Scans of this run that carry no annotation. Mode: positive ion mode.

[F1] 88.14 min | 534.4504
288.910  15; 296.331  16; 300.913  12; 304.902  11; 356.848  11; 415.858  38; 416.863  10; 474.871  100; 475.876  15; 492.882  13

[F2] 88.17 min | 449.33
142.130  64; 150.128  10; 289.308  26; 290.213  100; 291.247  91; 307.308  8; 308.298  26; 309.350  31; 422.401  6; 432.445  6

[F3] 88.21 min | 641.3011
283.221  5; 284.272  6; 339.973  20; 441.167  4; 623.422  20; 624.291  100

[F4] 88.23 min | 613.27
239.272  33; 340.185  15; 355.130  9; 356.148  12; 357.178  10; 358.105  13; 427.245  6; 553.389  9; 594.581  20; 596.194  100

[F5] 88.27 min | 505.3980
283.109  12; 333.381  20; 355.671  14; 416.126  12; 447.346  21; 466.241  18; 478.473  17; 487.589  45; 488.381  20; 496.878  100

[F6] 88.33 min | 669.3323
283.299  11; 295.272  83; 340.038  31; 436.095  5; 550.903  11; 552.676  14; 606.301  5; 650.293  7; 651.373  25; 652.428  100

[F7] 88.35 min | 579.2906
301.130  100; 562.621  11

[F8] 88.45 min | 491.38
270.283  19; 277.279  17; 307.212  16; 354.922  22; 379.358  19; 405.234  17; 433.189  30; 435.310  83; 473.425  100; 483.134  62

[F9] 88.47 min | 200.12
56.970  4; 95.017  10; 103.096  31; 140.125  35; 142.183  11; 154.196  29; 159.023  6; 160.031  4; 167.020  6; 183.141  100

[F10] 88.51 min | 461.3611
141.119  76; 149.026  8; 155.131  55; 289.105  100; 302.337  12; 303.250  75; 307.211  45; 321.193  25; 403.284  6; 443.413  4

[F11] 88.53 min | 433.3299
85.068  45; 99.119  18; 127.122  65; 141.077  63; 149.031  18; 275.081  100; 289.048  83; 293.136  23; 307.151  26; 320.997  9

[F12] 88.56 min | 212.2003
57.999  48; 86.095  69; 107.138  16; 126.098  46; 140.123  39; 152.138  96; 166.107  60; 171.127  46; 180.064  14; 194.194  100

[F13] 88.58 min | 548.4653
362.292  43; 371.174  43; 418.482  28; 435.305  34; 461.179  25; 462.657  30; 490.521  72; 513.476  49; 530.679  100; 531.445  76

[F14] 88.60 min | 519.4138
332.222  22; 434.015  27; 435.323  18; 460.261  36; 461.419  49; 485.520  23; 492.594  31; 501.530  100; 502.394  24; 511.134  22

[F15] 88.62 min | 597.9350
512.840  32; 537.665  49; 538.568  33; 539.414  35; 540.438  50; 554.000  28; 570.507  22; 579.658  35; 580.671  55; 581.446  100

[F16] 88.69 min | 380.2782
108.032  26; 243.934  29; 268.301  51; 296.172  34; 322.210  42; 325.156  30; 339.236  29; 344.296  34; 362.290  100; 363.441  85

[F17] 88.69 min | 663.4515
439.201  14; 495.264  100; 551.327  65; 607.388  21

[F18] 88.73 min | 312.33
137.925  27; 227.155  27; 239.271  43; 252.252  21; 254.935  20; 257.262  20; 276.294  23; 284.353  28; 294.176  100; 295.238  82

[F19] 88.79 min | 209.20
139.111  10; 149.068  100; 167.081  52; 191.060  77

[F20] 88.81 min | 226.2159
152.108  34; 164.174  15; 166.086  44; 169.207  40; 180.118  72; 181.104  19; 185.138  14; 193.222  17; 208.208  100; 209.234  64

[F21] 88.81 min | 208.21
208.099  1; 208.137  1; 208.169  23; 208.205  100; 208.237  1

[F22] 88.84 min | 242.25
143.182  33; 182.120  57; 183.141  31; 184.224  100; 196.089  35; 224.175  18; 225.121  19

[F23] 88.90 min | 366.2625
156.842  15; 197.059  100; 278.869  15; 287.261  14; 321.296  20; 366.259  30

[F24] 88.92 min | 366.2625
123.165  14; 137.150  14; 225.737  20; 281.687  15; 288.962  23; 309.090  100; 321.398  38; 324.841  16; 348.333  86; 349.376  61

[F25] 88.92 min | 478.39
167.993  7; 263.901  5; 304.903  20; 322.914  24; 360.838  27; 418.857  6; 419.851  100

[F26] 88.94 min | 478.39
168.033  16; 393.415  21; 418.276  31; 419.358  38; 421.470  22; 434.895  21; 436.912  22; 460.355  100; 461.301  33; 462.448  18

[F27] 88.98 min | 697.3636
311.374  19; 323.347  92; 340.016  23; 561.479  5; 580.787  13; 637.562  6; 638.712  4; 678.618  9; 679.710  27; 680.360  100

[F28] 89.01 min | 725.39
351.405  100; 364.420  15; 594.851  12; 608.724  60; 627.719  22; 640.492  12; 666.545  38; 706.865  25; 707.629  45; 708.550  62

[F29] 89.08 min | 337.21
179.200  26; 193.177  18; 239.010  16; 256.219  36; 277.211  27; 277.934  33; 279.159  43; 293.212  26; 309.974  25; 319.277  100

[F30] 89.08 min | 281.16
104.992  14; 134.894  10; 149.023  56; 150.026  100; 151.027  70; 212.170  11; 249.160  11; 264.241  24

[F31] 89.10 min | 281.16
148.989  10; 150.169  11; 151.120  17; 205.037  16; 206.068  45; 207.165  100; 245.247  5; 263.259  12; 264.199  4

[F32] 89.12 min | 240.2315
136.076  38; 168.070  34; 180.106  60; 181.129  80; 182.013  100; 194.167  88; 207.213  31; 211.238  16; 212.229  20; 222.201  65

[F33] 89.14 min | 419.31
71.080  15; 127.132  59; 149.033  18; 261.124  35; 275.151  100; 289.112  26; 293.158  21; 360.811  17; 363.195  14; 401.464  21

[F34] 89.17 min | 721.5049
184.144  32; 356.361  25; 442.425  27; 579.478  20; 595.494  54; 636.379  33; 679.825  35; 703.982  60; 704.707  25; 705.576  100

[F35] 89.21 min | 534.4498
288.908  18; 300.909  10; 320.917  12; 347.923  13; 356.853  11; 415.860  50; 432.858  10; 474.872  100; 475.871  22; 492.882  10

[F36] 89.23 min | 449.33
85.102  57; 86.115  21; 141.100  96; 142.129  64; 143.161  20; 290.196  100; 291.167  93; 308.259  19; 309.266  29; 431.351  23

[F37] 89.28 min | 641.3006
249.243  7; 267.227  54; 340.023  23; 524.485  5; 606.768  5; 623.053  9; 624.241  100

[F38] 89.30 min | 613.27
221.245  5; 239.277  36; 340.048  21; 356.173  17; 357.270  19; 358.038  12; 504.153  6; 509.330  5; 595.502  25; 596.322  100

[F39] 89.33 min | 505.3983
309.014  29; 319.306  45; 370.290  41; 379.409  35; 408.437  46; 417.422  56; 448.667  39; 487.482  100; 488.372  27; 496.929  59

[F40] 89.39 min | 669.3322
277.250  16; 295.204  100; 311.361  10; 340.060  38; 436.068  7; 550.826  5; 552.823  15; 650.670  18; 651.664  32; 652.448  100

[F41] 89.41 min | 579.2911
301.148  100; 562.690  11

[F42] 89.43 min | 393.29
149.034  61; 150.017  60; 151.028  48; 263.145  13; 279.243  15; 280.207  49; 281.209  100; 295.235  12; 375.409  54; 376.391  91

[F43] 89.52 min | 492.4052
307.302  16; 362.400  24; 380.163  16; 432.270  24; 434.435  26; 447.462  100; 471.329  21; 474.370  84; 475.380  94; 483.832  30

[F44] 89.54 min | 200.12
103.010  47; 126.162  9; 142.188  6; 158.198  30; 176.116  7; 183.157  100; 186.007  5

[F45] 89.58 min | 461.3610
85.103  49; 113.135  7; 141.110  94; 149.067  13; 155.094  61; 167.047  5; 289.105  100; 303.142  88; 307.179  38; 321.170  37

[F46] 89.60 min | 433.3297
85.091  46; 99.091  18; 141.171  66; 149.084  25; 275.051  94; 289.062  100; 293.218  26; 307.121  23; 321.034  5; 415.348  8

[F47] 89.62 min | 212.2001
58.011  27; 72.059  100; 140.135  8; 141.119  96; 152.147  44; 153.190  25; 155.178  39; 168.123  14; 194.170  42; 195.146  34

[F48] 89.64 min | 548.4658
268.125  10; 305.313  12; 418.088  13; 463.185  15; 488.442  12; 489.419  16; 490.420  32; 505.313  10; 530.984  100; 531.931  23

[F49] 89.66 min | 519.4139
219.163  24; 371.320  34; 434.195  39; 435.239  44; 459.342  54; 461.275  49; 490.694  22; 492.696  22; 501.517  100; 502.399  69

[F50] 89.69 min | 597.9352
325.369  42; 469.385  35; 510.472  46; 513.467  61; 537.534  45; 539.280  50; 540.493  50; 579.600  69; 580.736  65; 581.582  100

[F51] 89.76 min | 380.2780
233.103  32; 236.172  33; 254.256  33; 271.746  30; 298.092  34; 320.172  58; 321.181  100; 324.311  87; 362.426  92; 363.367  78

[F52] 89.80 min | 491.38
431.287  30; 433.327  63; 435.232  100; 456.326  22; 461.019  19; 464.722  26; 472.910  26; 473.523  93; 474.405  65; 482.841  92

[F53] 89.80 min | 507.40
169.021  64; 176.149  64; 191.106  100; 261.017  68; 282.974  88; 353.903  69; 436.705  67; 442.293  69; 499.596  77; 500.128  76

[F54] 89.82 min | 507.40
271.014  23; 324.330  16; 395.244  55; 447.514  19; 448.397  32; 449.439  23; 465.363  18; 489.461  100; 490.366  37; 499.553  17

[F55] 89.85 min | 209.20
139.174  10; 149.037  100; 167.029  51; 182.210  9; 191.003  74

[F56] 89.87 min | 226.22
100.094  64; 138.148  19; 141.136  43; 151.103  12; 166.128  44; 167.190  29; 180.156  91; 181.137  13; 185.119  17; 208.209  100

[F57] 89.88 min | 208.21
100.112  100

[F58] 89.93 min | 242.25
130.150  7; 142.024  7; 182.050  66; 183.070  24; 184.226  100; 200.122  15; 203.058  5; 209.263  5; 224.216  25; 225.165  15

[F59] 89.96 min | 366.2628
94.954  12; 106.086  14; 110.039  12; 171.967  14; 197.059  100; 224.113  12; 244.191  12; 247.252  14; 321.296  19

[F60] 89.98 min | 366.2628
208.137  23; 237.202  13; 265.147  14; 278.151  26; 282.301  23; 306.199  51; 308.112  18; 309.088  61; 348.399  69; 349.416  100

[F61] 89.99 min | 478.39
167.993  7; 304.903  20; 322.914  24; 360.838  26; 419.851  100

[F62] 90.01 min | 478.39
224.141  11; 256.278  16; 361.967  18; 391.327  14; 393.141  14; 418.764  19; 419.954  51; 438.277  20; 460.332  100; 461.413  97

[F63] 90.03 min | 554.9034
469.383  6; 470.308  12; 497.405  5; 536.553  16; 537.815  100

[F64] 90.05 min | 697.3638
305.309  20; 311.360  7; 323.297  100; 340.043  27; 580.825  9; 599.547  5; 612.669  6; 678.568  6; 679.809  24; 680.436  87

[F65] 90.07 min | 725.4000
333.413  13; 340.091  30; 349.187  9; 351.427  100; 364.343  9; 608.760  64; 627.648  26; 666.667  40; 707.220  41; 708.224  66

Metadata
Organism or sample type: Homo sapiens
Instrument: LTQ Orbitrap Velos
Material: primary human microvascular endothelial cells
Method: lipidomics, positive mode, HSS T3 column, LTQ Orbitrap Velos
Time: 36 h
Extract: MPLEx chloroform phase (lipids)
Treatment: icMERS-CoV infection
Study: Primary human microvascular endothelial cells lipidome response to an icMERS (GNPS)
